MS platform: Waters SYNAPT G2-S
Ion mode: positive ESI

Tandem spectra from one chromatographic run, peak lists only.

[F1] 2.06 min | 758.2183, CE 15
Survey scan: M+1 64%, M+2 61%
peakList = [(147.0660,24.58),(207.0326,11.13),(221.0851,31.96),(222.0834,9.56),(266.9973,11.29),(281.0501,100.00),(282.0503,25.54),(283.0495,8.85),(299.0609,3.99),(324.9836,3.76),(326.9585,3.25),(326.9663,7.97),(327.9684,7.15),(341.0169,57.03),(342.0204,16.06),(343.0060,3.03),(343.0172,7.40),(355.0669,16.24),(356.0706,4.67),(357.0654,5.01),(415.0352,13.22),(416.0358,6.65),(417.0328,5.51),(429.0863,13.11),(430.0886,7.03),(431.0892,4.01),(503.1020,17.37),(504.1009,3.15),(504.1110,6.23),(505.1065,3.58),(758.2098,13.24),(758.2293,10.66)]

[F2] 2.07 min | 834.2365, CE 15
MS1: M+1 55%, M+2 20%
peakList = [(104.0513,11.49),(147.0666,15.95),(207.0314,13.09),(208.0319,6.06),(221.0828,38.33),(222.0824,18.80),(223.0817,17.59),(267.0015,19.25),(267.9962,10.00),(268.9976,7.02),(281.0517,73.19),(282.0496,27.44),(283.0496,11.44),(295.1002,5.51),(324.9835,5.66),(326.9650,9.37),(341.0111,10.62),(341.0240,6.40),(342.0204,21.89),(343.0123,5.02),(343.0196,9.73),(343.7704,4.92),(355.0680,100.00),(356.0705,70.21),(357.0661,32.79),(358.0667,7.18),(359.0641,7.32),(400.9802,7.95),(415.0277,5.23),(416.0352,12.96),(417.0323,5.58),(429.0861,11.05),(430.0888,12.45),(431.0837,4.97),(579.1268,4.92),(834.2332,33.86)]

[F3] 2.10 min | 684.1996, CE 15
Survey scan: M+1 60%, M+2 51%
peakList = [(147.0656,28.34),(149.0449,5.73),(207.0325,42.24),(208.0288,3.57),(221.0829,33.72),(221.0879,14.01),(222.0871,4.05),(223.0845,6.78),(225.0438,6.59),(266.9977,25.68),(267.9995,7.18),(268.9951,6.73),(281.0505,25.71),(295.1019,3.27),(324.9833,10.53),(325.9877,3.64),(341.0168,100.00),(342.0186,34.01),(343.0140,21.77),(355.0688,41.24),(356.0608,3.52),(356.0705,13.89),(357.0664,7.86),(400.9813,11.85),(400.9910,5.91),(401.9863,3.69),(429.0855,51.03),(430.0878,22.13),(431.0852,19.54),(490.0596,4.65),(684.1962,10.30)]

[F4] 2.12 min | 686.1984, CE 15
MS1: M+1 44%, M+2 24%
peakList = [(147.0652,10.85),(148.0649,8.14),(207.0283,10.39),(207.0327,37.40),(208.0312,18.77),(209.0301,19.37),(221.0853,48.12),(222.0830,9.01),(223.0803,13.40),(224.0872,11.71),(266.9969,40.19),(267.9962,14.84),(268.9940,14.53),(269.9946,9.14),(281.0521,46.58),(282.0519,10.45),(283.0522,13.09),(325.9851,17.42),(326.9817,9.89),(327.9647,9.48),(341.0154,100.00),(342.0135,45.61),(342.0208,38.21),(343.0146,77.20),(344.0182,10.52),(355.0689,53.37),(356.0718,43.21),(357.0639,42.77),(401.9820,12.68),(402.9791,16.76),(403.9710,11.85),(413.0603,8.14),(429.0894,37.04),(430.0865,55.96),(431.0839,40.58),(686.2043,39.31)]

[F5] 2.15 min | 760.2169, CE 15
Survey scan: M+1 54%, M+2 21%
peakList = [(147.0655,38.45),(148.0662,6.76),(149.0438,8.58),(207.0318,12.34),(207.0365,7.21),(221.0830,22.08),(222.0839,9.31),(223.0826,7.47),(229.1359,7.20),(265.0172,7.57),(266.9978,8.00),(281.0509,100.00),(282.0513,36.57),(283.0474,28.47),(326.9659,7.76),(327.9661,6.70),(328.9620,7.48),(341.0171,37.82),(342.0120,9.53),(342.0216,20.53),(343.0125,18.98),(344.0167,6.83),(355.0697,13.11),(357.0669,11.41),(400.9822,6.74),(415.0332,9.16),(416.0323,13.44),(417.0310,9.65),(429.0845,8.73),(429.0928,7.47),(430.0908,10.95),(503.1020,9.09),(504.1096,21.14),(505.1046,17.41),(638.9520,6.79),(760.2136,24.23)]

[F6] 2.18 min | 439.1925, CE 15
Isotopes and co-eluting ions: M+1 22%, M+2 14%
peakList = [(100.0115,5.20),(110.0797,2.52),(113.0574,2.27),(121.0653,2.78),(121.0851,3.70),(133.1009,2.13),(133.1055,6.37),(139.0741,2.44),(149.1342,2.36),(151.1016,4.04),(152.1407,4.63),(156.0289,2.19),(163.1124,2.36),(174.1086,2.78),(183.1165,3.45),(212.1460,2.69),(213.2372,2.36),(215.1436,2.36),(240.2715,4.12),(284.2673,2.36),(286.2310,2.52),(310.9661,2.61),(311.0821,2.19),(311.1749,2.69),(316.1100,2.27),(319.1558,2.27),(321.1549,2.36),(337.2062,3.79),(342.0411,2.10),(349.3031,2.27),(358.2398,2.27),(375.2273,2.27),(382.2804,2.86),(384.9578,6.40),(413.3594,2.61),(439.1948,100.00)]

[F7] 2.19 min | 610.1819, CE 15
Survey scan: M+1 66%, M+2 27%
peakList = [(147.0677,14.12),(160.9020,4.87),(207.0340,3.17),(209.0239,4.10),(221.0854,43.38),(222.0828,4.75),(250.9661,4.31),(255.2307,4.26),(266.9981,76.56),(267.9956,6.58),(268.0041,7.82),(268.9841,5.93),(268.9967,8.18),(281.0493,34.62),(282.0425,3.46),(282.0511,14.58),(283.0467,8.33),(284.0508,5.65),(285.0084,7.28),(285.0159,3.41),(307.9314,3.05),(326.9724,10.83),(327.9695,3.03),(355.0684,100.00),(355.7333,3.43),(356.0673,41.65),(357.0628,12.59),(400.0017,6.31),(400.9843,16.86),(401.9882,6.92),(403.9821,3.54),(473.3193,4.10),(524.6225,3.16),(531.1248,3.16),(537.1776,3.88),(610.1863,5.96)]

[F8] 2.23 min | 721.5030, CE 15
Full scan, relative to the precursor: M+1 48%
peakList = [(183.8651,45.51),(190.1588,27.05),(234.2564,22.13),(264.9745,23.36),(277.8990,23.36),(335.2964,20.91),(337.1886,24.59),(339.8273,41.81),(346.9054,20.50),(389.6948,25.00),(390.7082,21.73),(404.0230,20.91),(423.3114,30.32),(472.0668,32.38),(505.9261,30.32),(509.7523,23.77),(556.0125,22.96),(556.2977,20.50),(558.5245,25.82),(564.3117,22.96),(587.3468,26.65),(595.1187,21.73),(600.7786,24.59),(603.6107,23.36),(647.3911,44.68),(655.8453,30.76),(656.6093,29.51),(674.5516,29.11),(687.8320,21.31),(688.3534,22.96),(696.2852,50.43),(696.6349,25.42),(698.7349,22.96),(706.9899,25.82),(712.9431,26.65),(721.5108,100.00)]

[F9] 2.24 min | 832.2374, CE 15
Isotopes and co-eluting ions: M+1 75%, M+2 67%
peakList = [(147.0658,16.33),(149.0436,3.58),(207.0327,13.49),(221.0842,35.86),(222.0869,12.40),(266.9986,19.71),(267.9981,3.41),(281.0500,68.31),(282.0520,13.77),(283.0493,5.49),(324.9849,3.42),(326.9637,6.12),(327.9629,4.23),(341.0182,24.65),(342.0153,7.47),(355.0692,100.00),(356.0660,16.66),(356.0759,15.65),(357.0649,13.10),(400.9877,4.30),(415.0345,11.72),(429.0869,9.99),(430.0909,6.33),(503.1067,7.41),(832.2413,15.53)]

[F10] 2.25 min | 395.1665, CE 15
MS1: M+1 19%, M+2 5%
peakList = [(119.0516,1.85),(119.0732,2.05),(121.0679,4.58),(135.0799,2.24),(160.1106,2.15),(172.1696,4.39),(176.8721,2.63),(176.8794,2.34),(187.0587,1.85),(201.1349,5.65),(213.0521,2.24),(219.1486,3.70),(226.1582,3.31),(229.1393,5.46),(230.0863,2.24),(233.9223,2.34),(249.3055,2.34),(257.9933,5.95),(266.2892,4.39),(282.1108,2.05),(282.1929,3.80),(283.1806,3.61),(292.2936,2.53),(296.2972,9.66),(311.3136,3.31),(335.9921,5.07),(336.3102,6.73),(353.3218,2.05),(356.2254,2.53),(358.8872,6.14),(377.2662,2.63),(379.2636,2.24),(379.3046,1.95),(387.2738,3.02),(388.1044,2.34),(395.1665,100.00)]

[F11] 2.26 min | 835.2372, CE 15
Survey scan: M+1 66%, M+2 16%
peakList = [(147.0669,20.45),(148.0655,11.79),(149.0446,7.03),(210.0319,7.25),(221.0857,44.85),(222.0837,31.27),(266.9987,12.82),(268.0064,8.76),(269.0018,9.25),(281.0504,73.97),(282.0504,26.37),(283.0476,39.99),(327.9829,6.75),(341.0117,10.24),(341.0205,7.20),(342.0172,27.29),(355.0673,89.55),(355.9904,8.26),(356.0591,6.70),(356.0690,52.54),(357.0665,100.00),(358.0623,6.88),(358.0710,12.83),(370.1263,8.26),(400.9793,13.29),(402.9822,16.56),(415.0294,12.05),(416.0368,7.86),(417.0378,9.07),(420.0294,6.65),(505.1008,7.15),(535.4798,7.37),(565.5216,9.06),(810.5891,7.65),(818.9225,7.86),(835.2468,23.68)]

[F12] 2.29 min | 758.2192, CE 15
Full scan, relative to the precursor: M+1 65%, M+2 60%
peakList = [(147.0653,22.14),(149.0458,8.98),(207.0329,23.05),(221.0845,30.62),(222.0838,8.57),(225.0423,4.04),(266.9988,9.18),(281.0508,100.00),(282.0499,19.45),(282.0570,5.79),(283.0496,15.00),(324.9861,4.70),(326.9653,18.29),(327.9678,6.50),(328.9660,5.32),(341.0170,53.03),(342.0178,15.17),(343.0121,6.68),(343.0230,3.80),(344.0172,3.62),(355.0696,16.87),(356.0685,6.39),(357.0653,7.76),(415.0349,14.53),(416.0391,10.21),(417.0322,3.96),(429.0872,22.19),(430.0868,9.05),(431.0887,5.65),(503.1093,15.87),(504.0990,4.04),(505.1059,3.32),(621.3990,5.34),(758.2197,21.53)]

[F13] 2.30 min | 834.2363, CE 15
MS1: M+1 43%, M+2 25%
peakList = [(147.0599,5.89),(147.0656,31.42),(207.0333,27.15),(208.0381,5.84),(212.1553,6.53),(221.0852,60.64),(222.0846,16.48),(223.0814,16.83),(266.9943,6.20),(267.0012,15.17),(267.9972,19.47),(268.9949,14.29),(281.0510,96.53),(282.0463,7.41),(282.0523,31.81),(283.0453,22.91),(283.0521,19.73),(327.9630,7.78),(327.9687,8.15),(341.0162,23.99),(342.0178,15.03),(343.0156,17.83),(355.0689,100.00),(356.0703,69.97),(357.0660,56.69),(358.0670,13.81),(400.9774,9.01),(401.9849,7.29),(415.0355,5.62),(416.0271,8.07),(416.0388,9.70),(417.0317,10.99),(430.0854,7.93),(504.1075,16.58),(808.5829,6.31),(834.2411,55.13)]

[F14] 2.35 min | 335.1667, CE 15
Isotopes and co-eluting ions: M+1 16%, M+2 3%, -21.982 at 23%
peakList = [(109.1028,1.38),(120.0866,1.08),(121.0667,1.33),(123.1161,1.81),(129.0572,2.19),(141.1038,1.09),(145.0885,2.62),(145.9724,1.24),(150.1288,1.00),(150.9229,1.28),(152.9278,1.90),(156.1375,2.85),(161.0843,1.76),(165.0703,1.28),(178.9696,1.95),(182.0412,1.52),(182.0971,1.05),(186.1266,2.05),(204.1514,1.19),(209.1653,1.38),(236.1426,1.05),(242.2744,2.19),(244.1252,1.86),(256.9657,1.09),(265.2612,1.19),(269.1661,1.14),(278.2202,1.95),(291.2316,1.62),(302.1730,1.62),(305.1397,1.24),(317.0585,1.24),(319.2729,1.62),(320.1961,1.05),(320.2656,1.57),(321.1697,1.09),(335.1666,100.00)]

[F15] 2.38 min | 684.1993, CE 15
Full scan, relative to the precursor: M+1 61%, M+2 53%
peakList = [(147.0652,18.01),(148.0679,3.55),(149.0442,5.75),(207.0326,26.27),(208.0333,6.81),(209.0287,4.32),(221.0842,42.77),(222.0863,10.10),(223.0793,3.10),(225.0423,6.65),(266.9998,28.03),(267.9986,8.06),(281.0500,27.95),(282.0484,10.44),(324.9859,11.23),(325.9832,4.50),(338.8770,3.08),(341.0164,100.00),(342.0169,26.64),(343.0098,12.28),(343.0176,22.74),(355.0684,37.26),(356.0670,17.80),(357.0698,8.17),(359.0258,5.31),(400.9848,18.62),(401.9857,3.68),(402.9796,4.50),(429.0867,60.21),(430.0873,30.69),(431.0834,10.45),(431.0943,5.82),(684.2007,23.35)]

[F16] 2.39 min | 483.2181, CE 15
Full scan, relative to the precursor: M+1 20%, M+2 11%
peakList = [(102.0916,1.45),(115.0847,1.34),(123.1201,1.07),(163.1352,0.88),(191.1115,1.26),(195.0807,0.81),(198.2211,0.68),(198.2263,1.05),(208.0146,0.93),(210.2213,0.83),(212.2330,1.53),(228.2047,0.81),(240.2663,0.83),(246.0657,1.24),(254.2855,1.41),(268.1986,0.81),(300.9433,0.67),(320.3350,0.67),(325.2170,1.03),(327.3802,0.79),(329.7189,0.67),(361.0042,1.03),(367.8401,1.19),(369.1469,0.69),(384.1232,0.76),(394.4383,5.54),(394.4493,1.43),(395.3932,0.86),(395.4454,1.12),(403.1010,0.93),(411.1178,0.81),(417.2701,1.03),(426.0227,0.69),(432.8382,0.72),(442.2765,0.93),(483.2196,100.00)]

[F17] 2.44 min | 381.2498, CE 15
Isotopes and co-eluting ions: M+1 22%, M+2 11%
peakList = [(121.1427,9.78),(124.0732,7.82),(127.0325,11.17),(145.0905,14.53),(160.9013,8.66),(161.0067,19.84),(175.8284,10.62),(202.0203,11.17),(210.1297,13.69),(212.1057,17.04),(212.1279,7.55),(213.0474,7.55),(223.1150,9.49),(238.8845,7.26),(240.2332,80.18),(243.2427,10.33),(268.0427,9.78),(268.1702,21.79),(269.1661,10.06),(287.1302,12.86),(308.2173,14.25),(313.2609,7.55),(320.2076,8.38),(323.2347,9.27),(323.2452,14.57),(324.3345,11.74),(324.9093,10.62),(324.9828,32.12),(329.2126,10.06),(339.2020,19.28),(341.0185,15.64),(353.7316,8.66),(365.3217,12.86),(369.6544,9.50),(381.2474,100.00),(381.2532,35.20)]

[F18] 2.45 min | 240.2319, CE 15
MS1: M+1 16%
peakList = [(109.0869,100.00),(109.1302,4.10),(116.1060,4.00),(136.0748,3.69),(142.0784,3.28),(156.0815,4.92),(156.1026,3.80),(161.0815,5.14),(172.1114,4.51),(180.0779,4.72),(200.1425,14.26),(210.0954,3.49),(240.2328,49.63)]

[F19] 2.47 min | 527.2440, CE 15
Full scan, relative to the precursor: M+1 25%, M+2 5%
peakList = [(109.1028,0.68),(117.0665,0.78),(118.1559,0.82),(158.0770,0.58),(180.8989,0.66),(202.1114,1.55),(211.2029,0.58),(217.1008,0.69),(230.2442,1.06),(239.1440,0.71),(243.0711,0.57),(250.7506,0.78),(254.2506,1.86),(264.2620,0.71),(266.1594,0.86),(309.2039,0.73),(314.1878,0.55),(374.7558,0.55),(376.2100,1.13),(387.9579,0.58),(393.3049,0.60),(401.2752,1.07),(406.2905,0.58),(423.1472,1.26),(440.2861,0.73),(453.3118,0.71),(457.1869,0.73),(470.0734,0.66),(493.6649,0.53),(494.3885,0.80),(502.2984,0.80),(506.9622,0.62),(508.9998,0.86),(510.8841,0.60),(513.3713,1.37),(527.2437,100.00)]

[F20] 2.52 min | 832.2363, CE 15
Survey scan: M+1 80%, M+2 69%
peakList = [(147.0647,10.80),(207.0320,21.31),(221.0838,46.90),(222.0865,8.19),(266.9949,7.15),(266.9997,17.18),(281.0506,65.62),(282.0509,12.32),(326.9584,3.83),(326.9668,7.31),(327.9635,3.78),(341.0182,24.65),(342.0151,6.27),(343.0194,3.93),(355.0689,100.00),(356.0677,26.22),(356.0754,8.76),(357.0607,5.10),(357.0689,12.95),(400.9843,7.02),(415.0355,15.00),(416.0337,4.43),(429.0879,8.51),(503.1095,4.06),(577.1262,3.48),(832.2404,23.30)]

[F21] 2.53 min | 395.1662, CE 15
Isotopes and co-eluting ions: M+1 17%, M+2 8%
peakList = [(117.0686,2.00),(119.0867,2.20),(142.0799,1.55),(147.0640,2.20),(156.0828,1.00),(160.8984,1.10),(162.1573,1.00),(163.1518,1.24),(177.0667,1.00),(184.1484,1.25),(187.1452,1.14),(206.1150,1.60),(211.2001,1.20),(217.0550,1.95),(231.1483,2.05),(253.1685,2.00),(254.1577,3.20),(275.2172,1.20),(280.1660,1.10),(296.2937,1.10),(298.1326,1.80),(298.2552,1.15),(310.1806,1.30),(310.8363,1.40),(312.2356,1.40),(321.8710,1.15),(332.2192,1.20),(336.2317,1.85),(350.9921,1.10),(356.8200,1.10),(369.0105,1.10),(369.2309,1.45),(370.3426,1.30),(376.2740,2.25),(379.3084,1.60),(395.1670,100.00)]

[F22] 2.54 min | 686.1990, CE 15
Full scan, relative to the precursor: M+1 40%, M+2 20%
peakList = [(147.0654,25.61),(149.0634,9.75),(207.0327,35.96),(208.0326,14.45),(209.0298,10.92),(221.0833,56.98),(223.0659,6.87),(223.0785,7.18),(225.0436,9.23),(266.9958,19.03),(267.0042,7.17),(267.9988,10.41),(281.0508,39.55),(282.0510,15.45),(283.0589,7.13),(298.1024,8.31),(324.9858,8.34),(326.9844,6.85),(341.0177,66.06),(342.0175,100.00),(343.0130,62.94),(344.0149,13.56),(345.9532,7.00),(355.0686,32.37),(356.0714,27.08),(357.0648,30.88),(401.9823,6.94),(402.9831,11.54),(429.0887,32.40),(429.0972,8.58),(430.0878,44.82),(431.0852,39.87),(432.0810,24.01),(432.0954,8.45),(433.0868,7.82),(686.1995,29.30)]

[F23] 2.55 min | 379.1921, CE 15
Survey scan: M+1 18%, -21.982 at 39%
peakList = [(109.1027,1.69),(116.0473,0.95),(119.0731,0.93),(128.0634,1.04),(135.1051,0.87),(159.1187,2.24),(160.1454,1.47),(161.9035,0.82),(170.1001,0.82),(176.1437,0.87),(179.0863,0.74),(183.0804,0.76),(199.1293,0.71),(211.1231,0.82),(212.1038,0.99),(223.1135,1.34),(237.1207,1.06),(240.1730,0.93),(240.2306,9.55),(257.2407,1.12),(259.2154,0.93),(263.1173,0.95),(268.1667,2.04),(281.1860,1.39),(282.2774,1.09),(299.2584,1.06),(299.9164,1.12),(321.2032,0.74),(325.9893,1.80),(336.1896,0.79),(341.0042,0.82),(341.8083,5.81),(342.0279,1.12),(344.1162,0.82),(353.3423,1.01),(379.1948,100.00)]

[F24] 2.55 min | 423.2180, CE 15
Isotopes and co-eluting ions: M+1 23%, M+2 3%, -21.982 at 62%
peakList = [(107.0692,0.75),(120.0813,0.77),(129.0719,0.89),(135.1204,0.59),(146.0940,0.84),(153.1045,0.59),(155.0871,0.98),(168.0934,0.52),(239.1513,0.84),(250.2136,1.02),(251.7509,0.73),(291.0394,0.98),(311.2169,1.09),(324.3147,1.82),(324.3286,0.95),(334.2010,0.73),(335.1645,0.59),(339.1874,1.25),(347.6667,0.54),(352.0423,1.02),(362.2507,0.66),(375.2653,0.54),(384.9486,1.48),(387.2046,1.02),(407.0862,0.68),(408.2383,1.43),(409.3600,0.52),(412.2410,1.07),(423.2181,100.00)]

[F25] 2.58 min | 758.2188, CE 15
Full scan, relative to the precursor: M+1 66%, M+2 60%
peakList = [(147.0657,17.37),(149.0460,4.33),(207.0314,16.54),(221.0844,28.74),(222.0829,5.63),(223.0843,3.10),(266.9985,8.04),(268.0012,3.03),(281.0503,100.00),(282.0512,26.20),(283.0468,10.33),(324.9845,3.84),(326.9651,11.86),(341.0169,48.29),(342.0172,13.88),(342.0250,3.20),(343.0141,7.90),(355.0676,22.06),(356.0693,6.72),(415.0356,15.84),(416.0368,6.66),(429.0891,13.16),(430.0878,6.78),(431.0816,4.88),(475.0033,3.49),(503.1065,14.48),(504.1063,11.04),(505.1031,3.49),(758.2151,15.27)]

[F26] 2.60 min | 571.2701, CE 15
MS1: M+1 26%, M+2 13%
peakList = [(114.8926,0.96),(119.0827,0.59),(138.9030,0.54),(146.0954,0.63),(154.0870,0.70),(160.9039,1.46),(172.1031,0.67),(212.1467,0.61),(218.8625,0.61),(222.2636,7.04),(248.0025,0.57),(268.1674,0.70),(268.3062,0.96),(294.9242,0.65),(312.3051,0.72),(318.0047,0.59),(360.8091,0.89),(379.8013,0.65),(383.2777,1.07),(385.2525,0.80),(388.2841,0.54),(393.0800,0.72),(399.2876,0.80),(402.2895,0.76),(411.4765,0.57),(414.4388,1.20),(433.9282,0.85),(447.7389,0.85),(480.5493,0.76),(487.1604,0.65),(489.2624,0.70),(489.3180,0.85),(533.2513,0.54),(563.9586,0.59),(564.4383,0.76),(571.2712,100.00)]

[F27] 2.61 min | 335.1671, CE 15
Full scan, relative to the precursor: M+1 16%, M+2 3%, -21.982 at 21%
peakList = [(113.8873,14.12),(114.8935,2.84),(119.0850,2.51),(128.0585,1.92),(128.9516,3.76),(130.0672,4.85),(149.0242,2.84),(152.1437,2.51),(159.1005,3.09),(161.1556,3.93),(182.1028,2.51),(186.0495,2.49),(193.1693,2.92),(199.0116,3.59),(201.1619,1.75),(202.0764,2.17),(211.0770,2.01),(213.1302,2.67),(222.0779,2.34),(238.2505,2.01),(241.2692,4.36),(241.2748,2.01),(242.2709,4.35),(243.2789,2.26),(261.1472,2.26),(262.1979,2.26),(264.1161,1.75),(268.9967,1.67),(277.2688,3.68),(291.1510,2.26),(296.2072,1.84),(297.2489,1.92),(304.1578,1.67),(316.2003,4.51),(327.0637,1.84),(335.1676,100.00)]

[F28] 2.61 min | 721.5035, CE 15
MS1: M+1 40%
peakList = [(109.0361,43.75),(112.8965,91.62),(114.8869,27.80),(116.0726,90.58),(134.9627,23.95),(207.0354,31.24),(218.0955,22.90),(242.2777,25.00),(252.1591,47.90),(259.1845,35.40),(262.7568,32.29),(311.2895,100.00),(313.2612,30.21),(318.8082,23.95),(389.0910,23.95),(389.8929,27.08),(390.0785,26.03),(426.7964,32.29),(440.7522,30.21),(465.3686,31.63),(472.7714,34.36),(495.4429,25.00),(532.7435,26.03),(566.4622,25.00),(586.4772,29.16),(622.1349,23.95),(632.4318,25.00),(647.4423,33.32),(659.4092,27.90),(659.5216,36.46),(693.6055,43.75),(705.4689,43.75),(707.4769,33.32),(709.8871,29.16),(710.3925,64.57),(721.5127,98.42)]

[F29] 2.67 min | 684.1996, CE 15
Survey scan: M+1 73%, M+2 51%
peakList = [(147.0657,21.56),(149.0444,7.51),(207.0328,32.69),(208.0320,10.30),(209.0292,4.07),(221.0846,33.76),(222.0834,10.19),(225.0465,3.54),(259.7172,3.08),(266.9977,27.12),(267.0043,5.29),(268.9990,3.33),(281.0512,17.69),(282.0520,8.87),(283.0431,3.39),(324.9858,17.33),(325.9874,5.80),(341.0175,100.00),(342.0173,34.77),(343.0161,19.02),(344.0133,5.49),(355.0693,38.62),(356.0670,15.56),(357.0672,7.70),(359.0305,6.93),(400.9815,8.30),(401.9785,3.85),(401.9900,3.75),(415.0353,3.20),(429.0875,54.69),(430.0876,22.47),(431.0874,21.36),(432.0878,5.05),(475.0018,3.46),(475.9986,4.12),(684.2014,15.83)]

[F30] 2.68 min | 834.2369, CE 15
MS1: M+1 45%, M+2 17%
peakList = [(147.0649,20.47),(149.0456,7.10),(207.0313,20.03),(208.0340,9.84),(221.0805,18.33),(221.0852,41.72),(222.0815,22.14),(222.0918,6.48),(223.0827,14.17),(266.9991,28.83),(267.9997,16.58),(268.9944,6.87),(281.0502,64.26),(282.0513,37.38),(283.0509,36.21),(284.0463,6.15),(285.0444,5.49),(326.9663,7.10),(341.0170,39.06),(342.0193,15.10),(343.0158,10.92),(355.0694,100.00),(356.0684,74.46),(357.0658,44.63),(358.0618,6.40),(358.0692,21.64),(359.0663,5.99),(400.9755,6.31),(400.9827,12.71),(415.0397,6.27),(416.0302,7.70),(431.0808,9.37),(431.0909,5.52),(505.1074,11.33),(807.7219,5.66),(834.2352,37.94)]
